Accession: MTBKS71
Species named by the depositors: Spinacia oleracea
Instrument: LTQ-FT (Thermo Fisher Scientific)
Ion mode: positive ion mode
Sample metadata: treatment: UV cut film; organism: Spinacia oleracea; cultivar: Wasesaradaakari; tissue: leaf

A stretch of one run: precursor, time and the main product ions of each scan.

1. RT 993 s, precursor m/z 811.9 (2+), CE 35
736.8[100%];
680.2[67%];
737.5[37%];
1165.5[25%];
681.0[24%];
723.0[21%];
788.6[20%];
666.2[20%];
667.0[10%];
1222.5[10%];
1164.4[9%];
1166.5[9%];
1066.5[8%];
793.6[8%]

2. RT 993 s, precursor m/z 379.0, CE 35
310.0[100%];
311.0[91%]

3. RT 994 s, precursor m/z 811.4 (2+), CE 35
736.6[100%];
680.1[73%];
722.6[24%];
1165.5[20%];
680.9[19%];
666.5[18%];
788.2[18%];
1164.5[17%];
737.5[17%];
665.8[11%];
1065.4[10%];
1221.6[10%];
1222.5[9%];
793.1[8%]

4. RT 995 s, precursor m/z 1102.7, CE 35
666.3[100%];
665.2[70%];
1084.6[36%];
1044.4[26%];
647.3[22%];
648.3[22%];
485.3[19%];
486.3[18%];
608.4[14%];
892.2[10%];
339.2[10%];
607.2[8%];
487.4[7%];
632.5[6%]

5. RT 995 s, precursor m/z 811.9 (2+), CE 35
736.7[100%];
680.2[63%];
737.4[54%];
681.0[40%];
666.2[24%];
1165.5[23%];
788.5[23%];
722.7[19%];
1222.5[16%];
1166.5[14%];
793.7[13%];
1066.4[10%];
723.3[10%];
667.0[10%]

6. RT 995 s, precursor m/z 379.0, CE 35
310.0[100%];
310.9[72%]

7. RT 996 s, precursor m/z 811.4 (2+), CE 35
736.6[100%];
680.5[49%];
679.7[35%];
666.1[26%];
1164.4[19%];
722.7[19%];
737.4[16%];
1165.4[16%];
788.1[14%];
1222.5[10%];
1065.3[9%];
1221.4[9%];
1066.4[7%];
727.7[7%]

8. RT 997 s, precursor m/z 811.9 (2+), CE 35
736.7[100%];
680.2[81%];
737.4[54%];
681.0[30%];
1165.5[30%];
666.5[27%];
723.0[25%];
788.5[24%];
1222.5[13%];
1066.4[12%];
1166.5[12%];
1164.4[11%];
794.0[9%];
1223.5[7%]

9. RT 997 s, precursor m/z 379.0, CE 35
311.0[100%];
310.0[63%]

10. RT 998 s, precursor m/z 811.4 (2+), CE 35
680.1[100%];
737.0[95%];
736.3[57%];
666.1[33%];
722.6[26%];
1164.5[24%];
1165.5[18%];
788.1[18%];
1221.5[14%];
793.4[13%];
680.9[12%];
1065.4[12%];
1222.5[11%];
728.0[8%]

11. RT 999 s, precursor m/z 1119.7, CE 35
616.4[100%]

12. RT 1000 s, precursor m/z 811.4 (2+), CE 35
736.6[100%];
680.1[62%];
737.4[21%];
1164.5[17%];
722.6[16%];
666.5[15%];
1165.5[15%];
788.1[13%];
665.8[12%];
681.0[11%];
1221.5[10%];
1222.4[10%];
793.2[9%];
1065.3[9%]

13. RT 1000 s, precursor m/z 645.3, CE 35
303.1[100%];
465.0[60%];
285.1[39%];
267.1[28%];
627.1[25%];
482.8[5%];
626.3[3%];
464.4[3%];
421.2[2%];
321.0[2%];
447.2[2%];
261.2[2%];
212.3[2%];
241.2[1%]

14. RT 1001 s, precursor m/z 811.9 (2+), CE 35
736.7[100%];
680.2[74%];
737.5[74%];
681.0[42%];
1165.5[33%];
722.9[30%];
666.2[25%];
789.0[17%];
1166.5[15%];
788.2[14%];
1066.4[13%];
667.0[13%];
1164.5[12%];
1222.4[11%]

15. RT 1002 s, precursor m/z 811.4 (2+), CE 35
736.6[100%];
680.1[65%];
737.4[17%];
1164.5[16%];
1165.5[16%];
666.4[15%];
788.5[13%];
723.0[13%];
680.9[12%];
665.7[9%];
1222.5[9%];
1221.5[9%];
1065.4[8%];
722.3[7%]

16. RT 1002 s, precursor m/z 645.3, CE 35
303.2[100%];
465.0[68%];
285.1[39%];
627.0[30%];
267.1[29%];
483.0[4%];
626.2[3%];
320.9[2%];
447.2[2%];
421.3[2%];
239.1[2%];
241.3[2%];
583.2[2%];
273.3[1%]

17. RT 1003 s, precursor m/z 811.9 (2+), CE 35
736.7[100%];
680.2[71%];
737.5[56%];
681.0[35%];
788.5[25%];
666.6[24%];
1165.5[24%];
722.8[22%];
1222.5[17%];
1164.6[14%];
1166.5[14%];
1066.4[13%];
728.1[12%];
666.0[11%]

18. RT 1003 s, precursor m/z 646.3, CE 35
484.2[100%];
304.1[42%];
627.9[38%];
303.2[32%];
466.1[31%];
285.2[15%];
286.2[13%];
465.1[12%];
436.2[10%];
268.3[6%];
267.3[4%];
606.6[3%];
288.1[3%];
244.8[2%]

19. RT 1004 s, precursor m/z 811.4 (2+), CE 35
736.5[100%];
680.4[50%];
679.7[35%];
666.0[25%];
737.4[22%];
1164.4[20%];
722.6[20%];
1165.4[15%];
788.5[11%];
1222.5[11%];
1221.5[9%];
787.7[9%];
793.1[8%];
727.8[8%]

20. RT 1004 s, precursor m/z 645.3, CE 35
303.1[100%];
465.1[67%];
267.1[32%];
285.2[31%];
627.1[31%];
626.2[9%];
482.9[4%];
241.2[3%];
239.3[3%];
583.4[2%];
447.1[2%];
421.0[2%];
212.1[2%];
582.7[2%]

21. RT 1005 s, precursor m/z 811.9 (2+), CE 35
736.7[100%];
680.2[76%];
737.3[39%];
681.0[28%];
1165.4[24%];
666.2[23%];
788.6[22%];
722.9[20%];
1164.6[17%];
1222.5[15%];
738.0[13%];
1066.4[11%];
794.1[11%];
666.9[10%]

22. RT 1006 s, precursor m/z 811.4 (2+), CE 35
736.6[100%];
680.1[67%];
666.2[23%];
737.5[20%];
1165.5[20%];
680.8[17%];
723.0[16%];
788.2[15%];
1164.5[14%];
1222.4[9%];
1221.5[8%];
1065.4[8%];
1066.4[8%];
1166.5[7%]

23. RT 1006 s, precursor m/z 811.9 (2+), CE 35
736.7[100%];
737.5[93%];
680.2[65%];
681.0[55%];
788.6[30%];
1165.5[30%];
666.2[23%];
723.1[22%];
1166.4[16%];
1222.6[14%];
667.0[14%];
794.0[13%];
1164.5[12%];
1066.4[11%]

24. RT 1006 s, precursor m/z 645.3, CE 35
303.1[100%];
465.2[50%];
267.2[40%];
285.3[37%];
626.8[35%];
464.5[12%];
628.2[8%];
580.3[6%];
421.2[4%];
622.6[4%];
572.5[3%];
520.9[3%];
224.4[3%];
205.0[3%]

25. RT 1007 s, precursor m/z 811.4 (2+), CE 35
736.6[100%];
680.0[67%];
1164.5[17%];
722.7[17%];
737.5[17%];
1165.5[16%];
666.5[16%];
665.7[14%];
680.9[12%];
788.5[10%];
787.7[10%];
1221.5[10%];
1065.4[8%];
1222.4[8%]

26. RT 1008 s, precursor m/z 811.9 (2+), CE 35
736.7[100%];
680.2[63%];
737.4[48%];
681.0[29%];
1165.4[23%];
666.6[20%];
788.5[20%];
723.1[20%];
1222.6[11%];
1164.4[11%];
1066.4[10%];
794.1[10%];
1166.5[9%];
666.0[8%]

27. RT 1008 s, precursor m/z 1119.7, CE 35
633.0[100%];
780.5[60%];
1104.0[57%];
610.2[32%];
624.2[30%];
957.3[15%]

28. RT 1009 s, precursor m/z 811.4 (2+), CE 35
736.6[100%];
680.4[55%];
737.4[33%];
679.8[25%];
666.2[21%];
723.1[20%];
1165.5[20%];
1164.4[15%];
788.2[14%];
1222.5[9%];
1221.5[8%];
793.2[8%];
1066.4[7%];
1065.3[7%]

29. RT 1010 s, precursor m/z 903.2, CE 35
389.1[100%];
551.1[12%];
343.1[2%]

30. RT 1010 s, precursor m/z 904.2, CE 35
389.1[100%];
390.1[16%];
551.1[12%];
552.1[3%];
345.1[1%];
343.2[1%]

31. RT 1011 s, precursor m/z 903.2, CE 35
389.1[100%];
551.1[11%];
343.2[2%];
345.1[1%]

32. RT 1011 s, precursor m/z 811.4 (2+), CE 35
736.5[100%];
680.0[71%];
1164.5[22%];
722.6[19%];
666.6[16%];
737.4[15%];
1165.5[14%];
680.9[11%];
665.8[11%];
1065.3[10%];
788.5[10%];
787.8[9%];
1222.5[9%];
1221.5[9%]

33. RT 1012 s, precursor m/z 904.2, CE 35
389.1[100%];
390.1[18%];
551.1[12%];
552.3[3%];
343.1[1%]

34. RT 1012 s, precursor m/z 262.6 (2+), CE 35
238.6[100%];
464.2[62%];
229.8[11%];
239.2[10%];
395.2[7%];
253.8[6%];
216.1[5%];
130.1[2%];
405.2[2%];
207.3[1%];
231.1[1%];
401.2[1%];
224.8[1%];
421.2[1%]

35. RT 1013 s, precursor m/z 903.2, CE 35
389.1[100%];
551.1[12%];
343.2[1%]

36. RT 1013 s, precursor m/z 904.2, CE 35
389.1[100%];
390.1[24%];
551.1[12%];
552.2[4%]

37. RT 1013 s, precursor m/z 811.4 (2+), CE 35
736.6[100%];
680.1[75%];
666.2[25%];
737.5[23%];
1165.4[18%];
1164.4[17%];
723.0[14%];
788.4[13%];
680.9[10%];
1222.5[10%];
1221.5[9%];
1065.4[9%];
793.2[9%];
722.4[9%]

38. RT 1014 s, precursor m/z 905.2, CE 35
389.1[100%];
390.1[98%];
391.2[41%];
552.1[11%];
553.2[10%];
551.1[8%];
343.2[1%];
345.1[1%]

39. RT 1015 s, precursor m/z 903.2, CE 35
389.1[100%];
551.0[11%];
343.3[1%]

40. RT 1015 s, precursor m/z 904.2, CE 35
389.1[100%];
390.2[20%];
551.1[12%];
552.2[3%];
343.2[2%]

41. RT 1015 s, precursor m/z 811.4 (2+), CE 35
736.5[100%];
680.5[42%];
679.7[29%];
666.1[25%];
737.4[21%];
1164.4[18%];
723.2[16%];
788.1[15%];
1165.5[14%];
1221.5[10%];
1222.5[9%];
722.3[7%];
1066.3[7%];
1065.3[6%]

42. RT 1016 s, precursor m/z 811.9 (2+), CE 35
736.7[100%];
737.5[79%];
680.3[67%];
681.0[42%];
723.0[34%];
1165.5[27%];
788.6[26%];
666.2[19%];
667.0[19%];
1164.7[15%];
794.0[15%];
1222.5[15%];
1166.5[13%];
1066.4[11%]

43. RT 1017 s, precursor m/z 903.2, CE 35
389.1[100%];
551.0[12%];
343.1[1%];
345.3[1%]

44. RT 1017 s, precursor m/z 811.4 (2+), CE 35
737.0[100%];
736.3[95%];
680.5[75%];
679.8[63%];
666.0[35%];
722.6[32%];
1164.5[31%];
788.1[28%];
1165.5[23%];
1222.4[15%];
1221.4[15%];
1065.5[14%];
727.7[9%];
793.6[9%]

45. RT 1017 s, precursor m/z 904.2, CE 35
389.1[100%];
390.2[20%];
551.1[13%];
552.2[3%];
343.2[1%]

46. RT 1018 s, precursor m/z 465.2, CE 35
447.1[100%];
429.1[16%];
348.1[15%];
219.2[10%];
201.2[9%];
401.2[3%];
247.1[2%];
330.2[1%];
317.2[1%];
334.1[1%];
316.1[1%]

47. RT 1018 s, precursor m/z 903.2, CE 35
389.1[100%];
551.0[12%];
343.1[1%]

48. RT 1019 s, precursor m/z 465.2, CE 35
447.1[100%];
429.1[16%];
348.1[15%];
219.2[10%];
201.2[8%];
401.1[3%];
247.1[2%];
330.2[1%];
385.1[1%]

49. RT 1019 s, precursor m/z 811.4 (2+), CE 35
736.5[100%];
680.0[71%];
1164.5[19%];
737.4[16%];
788.5[16%];
723.0[14%];
665.7[14%];
1165.5[13%];
666.5[12%];
681.0[11%];
1221.5[10%];
1065.4[9%];
722.3[9%];
1222.5[8%]

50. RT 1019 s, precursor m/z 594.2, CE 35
203.1[100%];
576.1[63%];
318.2[39%];
558.1[36%];
392.2[16%];
374.2[15%];
471.0[13%];
259.1[6%];
300.0[5%];
185.2[4%];
548.6[4%];
213.0[3%];
231.1[2%];
543.5[2%]

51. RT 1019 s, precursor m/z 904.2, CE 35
389.1[100%];
390.1[20%];
551.1[11%];
552.2[3%];
343.1[1%]

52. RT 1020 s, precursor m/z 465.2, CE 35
447.1[100%];
429.1[17%];
348.1[15%];
219.1[9%];
201.1[9%];
401.3[2%];
247.1[2%];
317.2[1%];
330.0[1%];
334.1[1%]

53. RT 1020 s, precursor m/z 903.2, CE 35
389.1[100%];
551.1[14%];
343.2[1%]

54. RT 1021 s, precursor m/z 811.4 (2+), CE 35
736.5[100%];
680.5[47%];
679.7[33%];
666.1[21%];
737.4[20%];
1164.4[17%];
1165.4[15%];
723.1[11%];
788.5[10%];
722.3[9%];
1221.4[9%];
1065.4[9%];
787.8[9%];
1222.5[9%]

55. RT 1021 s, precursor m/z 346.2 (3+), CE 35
469.3[100%];
331.0[37%];
460.3[28%];
446.3[20%];
307.3[7%];
437.4[6%];
319.4[6%];
298.0[6%];
410.7[5%];
313.3[3%];
396.8[3%];
324.9[2%];
451.5[2%];
411.3[2%]

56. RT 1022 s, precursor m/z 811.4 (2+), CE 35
736.6[100%];
680.1[79%];
737.4[31%];
666.2[25%];
722.7[23%];
1165.4[22%];
788.2[21%];
680.9[21%];
1164.5[18%];
1222.5[12%];
727.6[9%];
1221.5[8%];
1166.5[7%];
1066.4[7%]

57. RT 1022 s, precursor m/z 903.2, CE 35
389.1[100%];
551.1[12%];
343.2[1%]

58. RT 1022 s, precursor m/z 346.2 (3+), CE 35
469.3[100%];
331.0[43%];
460.3[33%];
446.4[24%];
437.4[8%];
307.4[7%];
298.0[7%];
313.3[4%];
319.3[4%];
410.6[3%];
396.8[3%];
325.0[3%];
420.0[3%];
332.1[3%]

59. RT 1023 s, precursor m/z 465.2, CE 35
447.1[100%];
348.2[16%];
429.1[15%];
219.1[9%];
201.1[8%];
317.2[7%];
247.2[2%];
318.2[2%];
334.0[2%];
401.2[2%];
335.0[1%];
316.3[1%];
150.2[1%]

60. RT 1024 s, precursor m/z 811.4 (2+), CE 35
736.9[100%];
680.4[77%];
736.2[67%];
679.8[45%];
722.6[30%];
788.1[29%];
1164.5[26%];
666.5[20%];
1165.5[19%];
665.8[19%];
1222.5[15%];
1065.4[15%];
1221.5[14%];
727.9[12%]

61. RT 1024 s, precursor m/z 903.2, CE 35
389.1[100%];
551.1[13%];
345.2[1%];
343.0[1%]

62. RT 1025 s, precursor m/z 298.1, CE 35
136.1[100%];
163.0[5%];
145.1[3%];
97.2[1%]

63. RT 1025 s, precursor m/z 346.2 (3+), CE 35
469.4[100%];
331.0[52%];
460.4[31%];
446.4[27%];
298.0[14%];
307.3[8%];
313.3[6%];
410.7[5%];
437.5[4%];
325.0[3%];
337.0[3%];
396.6[3%];
319.2[2%];
432.5[2%]

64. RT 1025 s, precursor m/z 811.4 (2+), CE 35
736.7[100%];
680.5[59%];
679.7[28%];
737.5[27%];
666.1[21%];
1164.6[20%];
1165.6[19%];
788.2[19%];
723.1[16%];
1222.5[11%];
793.2[11%];
1065.4[10%];
1221.5[9%];
1066.4[8%]

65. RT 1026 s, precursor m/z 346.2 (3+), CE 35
469.4[100%];
331.0[52%];
460.3[37%];
446.3[30%];
298.0[13%];
307.4[9%];
313.3[6%];
437.4[4%];
410.7[3%];
324.9[3%];
396.7[2%];
419.9[2%];
432.1[2%];
455.4[2%]

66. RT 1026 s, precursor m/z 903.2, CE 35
389.1[100%];
551.1[13%];
343.1[1%]

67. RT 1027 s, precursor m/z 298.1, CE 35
136.1[100%];
163.1[5%];
145.2[2%]

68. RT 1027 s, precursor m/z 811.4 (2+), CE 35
736.6[100%];
680.0[72%];
1164.5[18%];
1165.4[18%];
737.4[17%];
788.0[16%];
666.5[15%];
723.0[13%];
665.8[12%];
680.9[11%];
1221.4[10%];
1222.5[9%];
722.3[8%];
1065.4[8%]

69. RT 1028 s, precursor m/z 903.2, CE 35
389.1[100%];
551.2[12%];
345.3[1%];
343.1[1%]

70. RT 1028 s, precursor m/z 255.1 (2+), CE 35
202.1[100%];
308.1[82%];
246.6[13%];
179.1[12%];
223.6[4%];
233.2[3%];
130.1[3%];
148.1[3%];
232.1[2%];
362.1[2%];
210.6[1%]

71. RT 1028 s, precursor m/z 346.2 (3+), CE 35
469.4[100%];
330.9[56%];
460.4[35%];
446.3[29%];
298.0[14%];
307.3[8%];
313.3[6%];
437.9[5%];
332.2[4%];
437.1[3%];
432.4[3%];
410.6[3%];
396.9[3%];
468.7[3%]

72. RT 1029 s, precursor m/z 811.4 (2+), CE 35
736.6[100%];
680.0[62%];
722.6[18%];
1164.4[16%];
680.9[13%];
788.1[13%];
1165.4[13%];
665.8[12%];
737.4[12%];
666.4[10%];
1221.6[10%];
1222.5[8%];
1065.4[7%];
793.2[6%]

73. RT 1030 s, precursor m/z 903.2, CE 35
389.1[100%];
551.1[13%];
343.1[1%]

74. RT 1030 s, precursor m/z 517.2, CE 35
385.1[100%];
223.2[44%];
499.1[31%];
456.8[15%];
400.8[13%];
416.2[12%];
413.4[11%];
445.4[11%];
241.2[10%];
227.2[9%];
347.4[9%];
381.2[8%];
459.3[8%];
360.0[7%]

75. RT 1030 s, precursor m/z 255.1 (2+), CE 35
202.1[100%];
308.0[82%];
246.6[12%];
179.2[11%];
130.1[4%];
233.0[4%];
223.7[3%];
148.2[3%];
232.1[3%];
362.1[2%];
210.6[1%]

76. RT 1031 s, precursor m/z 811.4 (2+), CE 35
736.6[100%];
680.0[72%];
666.1[27%];
1164.4[19%];
722.6[19%];
737.5[19%];
788.0[19%];
1165.5[15%];
793.2[10%];
1221.4[10%];
1222.4[10%];
681.0[9%];
1065.4[8%];
1066.4[6%]

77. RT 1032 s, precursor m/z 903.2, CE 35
389.1[100%];
551.1[12%]

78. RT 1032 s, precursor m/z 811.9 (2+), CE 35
736.7[100%];
680.2[65%];
737.4[58%];
681.0[44%];
666.3[29%];
1165.5[24%];
722.9[23%];
788.9[16%];
1222.5[15%];
1166.5[15%];
788.2[13%];
793.6[13%];
1164.5[12%];
1066.4[12%]

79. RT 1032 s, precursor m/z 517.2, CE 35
385.3[100%];
223.1[56%];
499.2[35%];
471.3[23%];
409.3[23%];
435.2[22%];
367.2[19%];
446.6[16%];
415.7[15%];
445.2[15%];
294.7[12%];
205.2[11%];
152.9[10%];
303.2[10%]

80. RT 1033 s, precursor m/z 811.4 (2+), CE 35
736.5[100%];
680.1[72%];
737.4[24%];
666.1[21%];
1164.5[20%];
722.6[20%];
1165.5[18%];
788.1[18%];
1221.5[11%];
681.0[11%];
1222.4[10%];
1065.4[8%];
793.2[7%];
1166.5[6%]

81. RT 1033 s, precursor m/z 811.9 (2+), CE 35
736.8[100%];
680.6[67%];
737.5[37%];
1165.4[24%];
679.9[23%];
666.2[21%];
788.3[14%];
722.7[14%];
1222.5[13%];
789.0[11%];
793.6[10%];
1164.4[10%];
1066.4[10%];
1166.5[9%]

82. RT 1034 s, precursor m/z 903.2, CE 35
389.1[100%];
551.1[12%];
345.0[1%]

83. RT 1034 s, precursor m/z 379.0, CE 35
310.0[100%];
311.1[64%]

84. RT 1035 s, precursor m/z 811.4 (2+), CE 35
736.8[100%];
680.1[55%];
666.1[19%];
1165.5[18%];
680.9[17%];
788.2[15%];
1164.4[14%];
722.7[13%];
1222.4[11%];
793.6[9%];
1066.4[7%];
1221.4[6%];
1065.4[6%];
667.1[5%]

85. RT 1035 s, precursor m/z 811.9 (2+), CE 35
736.7[100%];
680.2[65%];
737.4[58%];
680.9[33%];
1165.4[25%];
666.3[23%];
788.3[18%];
722.7[16%];
1222.5[16%];
789.0[15%];
1164.4[12%];
728.0[11%];
723.4[11%];
1166.5[10%]

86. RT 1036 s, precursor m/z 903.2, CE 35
389.1[100%];
551.1[10%];
343.1[1%]

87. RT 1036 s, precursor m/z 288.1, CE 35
112.1[100%];
177.1[93%];
270.2[55%];
95.1[52%];
138.1[41%];
145.1[2%];
83.2[1%]

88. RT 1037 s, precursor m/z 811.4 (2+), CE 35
736.6[100%];
680.1[64%];
666.1[22%];
788.3[20%];
722.7[19%];
737.4[18%];
1165.5[16%];
1164.5[15%];
680.9[15%];
1065.4[9%];
1222.5[9%];
1221.5[8%];
723.6[7%];
794.0[6%]

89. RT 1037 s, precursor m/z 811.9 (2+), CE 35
737.0[100%];
680.2[38%];
681.0[30%];
1165.5[16%];
666.2[13%];
667.0[11%];
1166.5[11%];
737.9[10%];
788.9[10%];
722.7[10%];
723.5[9%];
1222.5[9%];
788.3[7%];
1223.5[7%]

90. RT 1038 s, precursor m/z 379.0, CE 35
309.9[100%];
310.9[63%]

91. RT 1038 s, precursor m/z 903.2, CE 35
389.1[100%];
551.1[12%];
343.2[3%]
